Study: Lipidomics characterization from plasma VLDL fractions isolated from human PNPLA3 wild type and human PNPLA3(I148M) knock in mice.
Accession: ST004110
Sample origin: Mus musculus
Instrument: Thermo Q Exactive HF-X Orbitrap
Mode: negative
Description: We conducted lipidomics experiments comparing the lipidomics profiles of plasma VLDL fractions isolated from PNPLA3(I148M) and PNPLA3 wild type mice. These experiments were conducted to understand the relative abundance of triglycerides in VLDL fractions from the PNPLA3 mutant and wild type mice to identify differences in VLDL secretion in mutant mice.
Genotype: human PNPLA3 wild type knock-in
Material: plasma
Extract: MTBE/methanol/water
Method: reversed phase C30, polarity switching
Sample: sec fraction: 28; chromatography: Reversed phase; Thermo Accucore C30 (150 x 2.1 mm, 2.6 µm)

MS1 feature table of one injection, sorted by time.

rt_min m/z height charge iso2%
14.17 804.163 1.9e5 1 -
14.17 796.549 1.7e5 - -
14.17 301.115 1.6e5 - -
14.17 532.932 1.3e5 - -
14.17 262.124 1.3e5 - -
14.17 329.158 1.2e5 - -
14.17 821.568 1.2e5 1 -
14.17 746.560 9.3e4 - -
14.17 806.018 8.8e4 - -
14.17 471.943 8.7e4 - -
14.17 485.959 8.7e4 - -
14.17 995.505 8.4e4 - -
14.17 301.526 8.2e4 - -
14.17 888.544 7.6e4 - -
14.18 887.591 3.2e5 1 -
14.18 201.099 2.5e5 - -
14.18 842.593 2.3e5 - -
14.18 201.401 2.2e5 - -
14.18 290.119 1.7e5 - -
14.18 230.097 1.1e5 - -
14.18 469.946 1.0e5 - -
14.18 243.117 8.6e4 - -
14.20 934.537 2.4e5 - -
14.20 224.827 1.4e5 - -
14.20 918.558 1.2e5 - -
14.20 616.871 8.8e4 - -
14.20 538.839 7.5e4 - -
14.21 640.810 8.3e4 - -
14.23 231.110 1.1e5 - -
14.23 246.121 8.3e4 - -
14.24 833.603 1.7e5 - -
14.24 760.529 1.2e5 - -
14.24 1002.523 1.0e5 1 -
14.24 263.986 9.8e4 - -
14.25 540.924 1.0e5 - -
14.25 385.134 9.3e4 - -
14.27 226.979 2.3e5 - -
14.27 229.050 8.6e4 - -
14.28 399.150 8.0e4 - -
14.30 701.585 1.2e5 - -
14.30 913.585 1.1e5 - -
14.30 310.931 9.7e4 - -
14.30 511.474 7.8e4 - -
14.31 898.581 2.5e5 - -
14.31 858.529 1.2e5 - -
14.33 700.530 2.0e5 - -
14.33 542.855 1.8e5 - -
14.33 236.930 1.3e5 - -
14.33 570.825 1.1e5 - -
14.33 524.907 8.3e4 - -
14.34 253.145 2.0e5 - -
14.34 504.877 1.5e5 - -
14.34 690.955 1.5e5 - -
14.34 794.634 1.0e5 - -
14.34 244.107 8.5e4 - -
14.34 469.946 8.2e4 - -
14.36 233.931 2.6e5 - -
14.36 854.671 2.1e5 - -
14.36 871.583 1.4e5 - -
14.36 422.937 1.3e5 - -
14.36 470.913 1.3e5 - -
14.36 517.922 1.1e5 - -
14.36 362.876 1.1e5 - -
14.36 299.919 1.0e5 - -
14.36 850.563 8.0e4 - -
14.37 554.874 3.5e5 - -
14.37 794.571 3.4e5 1 -
14.37 492.856 1.9e5 - -
14.37 521.916 1.0e5 - -
14.37 553.881 8.9e4 - -
14.39 937.606 3.4e5 1 -
14.39 456.898 2.1e5 - -
14.39 508.894 2.1e5 - -
14.39 586.838 1.9e5 - -
14.39 506.873 1.6e5 - -
14.39 480.961 1.5e5 - -
14.39 1059.565 1.1e5 - -
14.39 1005.592 1.0e5 - -
14.39 852.965 9.1e4 - -
14.39 371.169 8.7e4 - -
14.39 777.635 8.4e4 - -
14.40 213.899 3.1e5 - -
14.40 514.922 2.2e5 - -
14.40 213.905 2.1e5 - -
14.40 968.574 1.3e5 1 -
14.40 584.841 1.3e5 - -
14.40 590.832 1.1e5 - -
14.40 257.125 1.1e5 - -
14.40 375.152 9.7e4 - -
14.40 375.164 9.0e4 - -
14.40 299.148 7.2e4 - -
14.41 801.615 3.3e5 1 -
14.41 855.068 1.5e5 - -
14.41 490.859 1.4e5 - -
14.41 294.179 1.4e5 - -
14.41 564.896 1.2e5 - -
14.41 710.651 1.0e5 - -
14.43 500.907 2.5e5 - -
14.43 984.552 2.4e5 1 -
14.43 726.646 1.9e5 - -
